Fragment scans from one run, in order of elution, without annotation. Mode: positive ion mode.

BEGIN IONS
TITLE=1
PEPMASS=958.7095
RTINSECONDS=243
83.085 31
99.080 26
109.064 49
127.075 403
128.080 32
185.134 31
211.148 31
295.205 57
297.222 235
298.224 34
313.217 39
325.254 39
411.328 22
435.326 78
436.331 23
453.337 546
454.341 162
455.347 28
471.348 999
472.353 279
473.355 35
725.502 25
END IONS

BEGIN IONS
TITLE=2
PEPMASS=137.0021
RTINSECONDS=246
71.929 70
73.987 107
74.013 255
80.010 67
86.004 284
86.993 412
87.928 122
95.009 999
95.998 381
99.002 48
103.971 125
104.015 709
116.005 142
116.994 77
END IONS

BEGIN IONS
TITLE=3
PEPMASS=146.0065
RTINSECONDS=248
70.955 173
73.888 168
86.000 653
87.996 118
95.009 999
95.998 794
105.917 234
112.984 480
116.006 551
125.016 219
125.966 186
126.977 130
128.967 337
134.917 133
END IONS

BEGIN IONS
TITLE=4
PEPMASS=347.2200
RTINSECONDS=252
91.053 52
116.984 62
119.048 74
131.005 50
173.134 59
182.093 41
184.077 66
200.070 36
204.090 67
215.126 45
248.201 55
268.931 58
270.320 89
284.247 35
289.076 82
347.219 999
END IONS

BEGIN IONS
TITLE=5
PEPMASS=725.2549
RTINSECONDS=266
127.077 6
149.024 76
157.116 8
175.042 7
235.094 8
275.089 20
275.135 6
303.172 10
343.152 71
344.150 10
361.164 52
362.152 6
423.109 11
491.170 17
493.163 5
509.179 19
521.367 6
577.244 69
578.249 20
689.361 9
707.358 5
725.259 999
END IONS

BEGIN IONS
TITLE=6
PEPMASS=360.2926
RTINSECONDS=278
72.919 177
79.021 932
81.069 229
95.085 309
105.037 359
109.100 244
121.097 142
125.097 242
139.926 233
149.140 160
152.952 188
153.953 179
187.931 124
240.248 140
247.238 306
252.890 261
265.251 285
281.865 125
282.282 999
282.865 196
283.280 242
323.165 116
END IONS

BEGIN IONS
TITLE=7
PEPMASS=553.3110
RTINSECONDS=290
79.019 81
89.063 22
91.055 38
147.116 49
175.014 45
223.063 20
251.046 744
252.049 81
285.013 31
299.057 24
307.111 543
308.113 76
363.173 999
364.178 141
365.186 27
419.237 698
420.244 140
475.254 33
475.299 318
476.302 52
END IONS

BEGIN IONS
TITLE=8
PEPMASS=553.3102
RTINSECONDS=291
79.021 55
147.119 61
225.045 68
239.147 26
251.047 941
252.049 80
269.052 32
285.014 31
299.070 24
307.110 551
308.113 107
325.119 32
355.067 31
363.131 66
363.173 999
364.178 134
365.177 28
381.177 26
419.235 584
420.240 108
475.301 186
476.304 71
END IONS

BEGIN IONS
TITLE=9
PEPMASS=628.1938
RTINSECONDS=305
73.046 261
91.057 349
167.055 197
223.064 516
225.043 999
226.044 144
227.043 102
267.001 120
281.053 133
283.030 128
285.009 635
286.010 144
299.061 982
300.061 222
355.070 987
356.073 323
357.065 126
359.030 253
371.101 615
372.103 163
429.089 197
445.122 142
END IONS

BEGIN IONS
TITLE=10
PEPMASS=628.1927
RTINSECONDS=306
73.047 88
91.059 359
167.052 128
168.056 90
223.064 691
225.044 975
226.041 218
266.995 81
281.054 114
282.050 94
285.010 520
286.008 213
297.080 94
299.061 776
300.062 215
355.070 999
356.071 172
357.060 106
359.029 123
371.097 355
429.089 103
445.111 149
END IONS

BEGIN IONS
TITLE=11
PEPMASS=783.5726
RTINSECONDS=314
301.139 34
393.298 999
394.299 166
413.267 556
414.270 120
END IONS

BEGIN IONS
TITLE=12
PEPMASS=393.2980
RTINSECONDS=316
109.102 54
120.080 38
133.099 38
137.918 79
150.029 200
193.018 59
201.902 39
210.843 26
219.099 64
223.118 33
239.083 61
249.188 48
270.053 48
281.170 60
290.853 34
309.174 54
312.350 70
315.027 58
323.204 101
362.178 51
365.246 48
393.302 999
END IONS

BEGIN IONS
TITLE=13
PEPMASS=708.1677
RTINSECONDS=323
91.058 37
133.067 15
168.056 13
172.039 13
225.044 31
227.031 20
228.028 16
258.041 18
289.013 18
301.067 23
314.250 13
345.003 13
357.068 31
391.382 18
393.152 16
432.098 16
450.099 16
472.339 13
474.216 15
474.385 26
565.274 15
708.172 999
END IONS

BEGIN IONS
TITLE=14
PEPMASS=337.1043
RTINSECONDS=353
79.021 107
83.087 102
100.078 143
117.946 115
121.066 151
124.935 50
128.956 82
137.014 141
140.934 48
155.985 62
170.961 56
179.079 110
183.029 72
186.882 99
214.079 81
337.109 999
END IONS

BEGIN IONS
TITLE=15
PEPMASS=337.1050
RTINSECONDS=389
79.022 144
83.084 84
120.054 60
132.918 61
132.978 68
137.963 56
153.992 44
154.959 154
180.938 105
185.202 84
189.000 95
197.013 33
209.016 92
212.949 75
241.155 58
294.994 70
300.227 43
321.998 104
337.105 999
END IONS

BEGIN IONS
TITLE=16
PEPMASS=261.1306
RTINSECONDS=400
74.937 45
91.055 47
93.035 37
136.916 35
137.060 45
146.073 40
149.920 39
152.970 59
154.945 127
156.962 47
164.949 37
170.996 98
171.997 39
176.001 65
179.114 69
181.999 36
194.013 164
210.879 51
216.072 42
218.082 36
228.894 143
261.133 999
END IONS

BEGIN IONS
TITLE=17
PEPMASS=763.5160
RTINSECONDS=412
101.070 999
102.073 37
102.128 436
103.129 38
685.442 310
686.435 112
763.521 38
END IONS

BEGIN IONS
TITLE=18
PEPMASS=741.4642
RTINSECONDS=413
251.046 31
307.107 54
327.078 119
383.141 266
384.147 97
439.204 504
440.209 130
495.268 899
496.276 220
497.275 33
551.330 419
552.334 140
553.336 29
607.394 736
608.394 215
609.403 43
663.455 999
664.460 338
665.465 73
685.433 44
END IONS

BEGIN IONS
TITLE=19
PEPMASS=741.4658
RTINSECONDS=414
251.050 93
307.107 75
327.074 142
328.080 44
383.141 310
384.144 49
439.204 588
440.207 157
495.267 973
496.268 203
551.267 24
551.327 398
552.335 127
553.340 40
607.393 588
608.395 194
609.396 34
663.371 27
663.454 999
664.460 307
665.451 45
685.430 53
END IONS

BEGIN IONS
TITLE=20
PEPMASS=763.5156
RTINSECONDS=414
101.070 999
102.074 31
102.127 285
664.314 24
685.438 276
686.386 24
686.436 72
687.425 29
687.452 28
END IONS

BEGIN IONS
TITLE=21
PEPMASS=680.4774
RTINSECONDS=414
90.977 44
132.986 42
147.116 49
277.003 39
307.102 78
308.105 40
327.078 182
365.135 62
383.142 453
384.141 56
439.205 564
440.201 112
495.264 877
496.266 189
551.330 607
552.329 80
607.287 43
607.395 650
608.400 114
609.392 50
663.457 999
664.453 439
END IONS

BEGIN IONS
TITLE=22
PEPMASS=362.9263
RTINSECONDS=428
88.108 54
90.976 797
105.033 80
153.935 64
156.952 116
158.964 636
158.991 65
164.955 166
170.994 85
172.951 95
188.962 91
195.003 72
226.951 999
239.891 56
262.913 66
280.888 107
281.879 114
288.897 103
298.885 228
299.892 55
300.889 148
309.976 67
END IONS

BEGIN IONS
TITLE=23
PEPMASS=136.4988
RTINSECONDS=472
71.000 26
76.998 22
77.987 128
80.011 23
86.003 313
86.026 34
86.992 898
90.944 21
92.950 22
95.009 999
95.998 685
97.006 41
99.007 104
104.015 483
108.012 71
108.959 21
116.005 44
120.957 28
125.011 28
END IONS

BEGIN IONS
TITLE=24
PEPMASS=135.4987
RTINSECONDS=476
70.956 78
72.936 398
77.001 72
77.928 62
77.987 196
86.003 169
86.991 345
88.958 58
90.947 857
95.009 779
95.999 999
97.009 121
100.942 91
100.978 80
101.951 68
104.013 504
106.925 73
108.958 412
114.974 58
116.008 63
125.009 131
125.960 72
END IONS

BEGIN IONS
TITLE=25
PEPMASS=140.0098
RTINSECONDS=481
78.958 86
78.996 646
80.993 169
86.997 114
88.991 208
89.989 91
92.987 81
97.007 999
99.002 870
107.000 111
110.008 259
110.998 101
116.993 139
117.015 306
118.012 94
118.994 88
119.011 98
122.133 175
124.964 704
125.000 151
125.970 209
126.986 124
END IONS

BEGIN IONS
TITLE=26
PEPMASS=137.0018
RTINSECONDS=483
76.998 39
77.988 236
78.012 32
79.019 43
86.003 385
86.992 881
87.930 80
87.998 95
90.949 24
95.009 999
95.998 635
96.989 29
97.006 56
102.953 30
104.014 334
106.996 25
107.988 30
108.011 79
108.958 34
109.989 40
116.005 199
125.011 71
END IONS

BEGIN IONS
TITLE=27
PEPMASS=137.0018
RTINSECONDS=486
74.973 24
76.998 50
77.989 215
79.022 22
86.003 251
86.950 26
86.992 476
87.927 37
88.001 49
90.949 23
91.989 35
95.008 999
95.998 471
97.007 112
100.002 24
100.982 26
102.955 26
104.014 325
108.010 37
116.006 121
118.940 26
125.011 105
END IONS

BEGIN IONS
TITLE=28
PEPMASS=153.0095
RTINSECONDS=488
72.937 163
78.996 304
79.020 201
87.904 145
90.946 350
90.979 135
97.007 999
101.013 283
104.995 155
108.990 142
109.013 216
110.019 176
115.018 64
118.016 154
123.007 583
135.932 67
138.948 81
139.002 84
140.979 354
141.016 387
141.987 119
150.955 116
END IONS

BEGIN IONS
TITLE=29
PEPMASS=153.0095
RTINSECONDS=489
72.937 78
78.996 269
79.019 121
87.903 118
90.947 187
92.944 66
97.007 999
100.943 89
101.013 209
104.994 255
109.011 66
110.019 225
118.015 119
120.940 77
122.967 59
123.008 121
135.928 68
138.998 109
140.980 277
141.016 417
141.988 120
150.955 77
END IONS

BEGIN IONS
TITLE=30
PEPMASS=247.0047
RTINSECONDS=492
90.903 93
97.004 38
99.004 135
108.915 80
109.978 64
125.000 223
125.971 53
140.996 243
142.000 34
143.012 457
143.983 409
153.894 235
159.007 999
168.918 265
168.990 484
171.904 460
176.979 63
177.021 46
186.927 460
187.002 748
187.926 37
189.914 58
END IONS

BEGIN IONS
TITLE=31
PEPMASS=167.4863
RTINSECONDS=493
70.958 178
72.934 170
78.011 128
79.020 273
90.948 510
90.995 161
91.985 137
92.993 175
100.000 648
101.998 422
108.017 391
109.004 186
111.005 266
116.908 170
123.992 284
134.917 266
134.956 999
135.925 140
136.923 138
150.951 325
152.928 214
152.966 716
END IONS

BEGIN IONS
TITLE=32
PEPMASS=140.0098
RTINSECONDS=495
70.028 67
78.949 60
78.996 595
80.992 95
89.952 62
97.007 999
99.001 294
101.990 47
105.998 46
106.953 50
110.009 266
115.011 77
117.015 76
118.991 160
119.013 78
120.022 29
122.949 61
122.968 55
124.963 317
125.011 96
125.970 172
END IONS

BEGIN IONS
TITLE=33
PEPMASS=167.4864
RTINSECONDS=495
69.999 84
79.020 361
90.948 144
95.009 118
97.007 177
100.001 460
101.999 579
108.017 262
108.958 135
109.005 479
111.002 177
120.942 92
120.979 100
123.991 344
131.005 116
134.919 228
134.956 999
138.950 92
138.990 137
150.950 110
152.930 114
152.965 482
END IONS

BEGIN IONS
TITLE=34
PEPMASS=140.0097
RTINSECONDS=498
76.939 152
78.995 636
79.022 87
80.007 56
80.991 221
88.989 57
89.981 68
97.007 999
99.001 557
104.955 95
106.958 100
108.994 75
110.012 76
115.020 95
117.012 109
118.971 53
119.014 85
120.991 56
122.926 120
122.985 52
124.966 346
132.003 65
END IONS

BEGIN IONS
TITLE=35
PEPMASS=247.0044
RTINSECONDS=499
90.903 112
97.010 44
99.004 47
108.913 57
123.004 64
125.001 233
125.968 43
127.987 64
140.996 289
143.012 598
143.930 52
143.983 418
153.894 223
153.968 48
158.895 52
159.007 999
168.915 146
168.992 429
171.904 235
186.929 358
187.002 706
189.912 91
END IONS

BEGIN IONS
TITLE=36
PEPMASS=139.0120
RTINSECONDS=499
70.996 27
78.995 243
79.020 24
88.992 26
90.977 42
93.014 44
97.007 999
97.997 37
101.985 21
102.996 21
104.960 86
106.957 22
107.976 32
116.904 23
116.999 21
118.014 70
120.021 67
120.988 54
122.970 101
123.977 68
130.005 25
END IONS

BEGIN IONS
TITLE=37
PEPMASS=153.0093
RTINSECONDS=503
72.936 73
78.995 349
79.023 56
90.977 78
97.007 999
101.013 177
104.959 41
104.994 137
106.975 42
106.990 45
108.956 57
108.989 71
109.012 49
110.018 135
118.015 64
123.008 230
132.013 86
138.998 48
140.980 181
141.016 190
141.986 114
150.963 61
END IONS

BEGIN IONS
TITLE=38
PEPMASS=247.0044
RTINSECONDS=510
79.023 73
90.903 201
99.004 51
108.914 104
123.005 43
125.002 315
125.972 96
127.983 46
140.996 213
143.011 396
143.982 450
153.895 378
157.011 87
159.007 999
168.917 161
168.990 268
171.903 405
185.009 55
186.929 453
187.002 553
189.917 80
204.940 61
END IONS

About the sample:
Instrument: Maxis II HD Bruker q-TOF
Run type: standard
Dataset: NIH NPAC ACONN Natural Products 2179 Standards analyzed by untargeted LC-MS/MS in positive ion mode part 2
Accession: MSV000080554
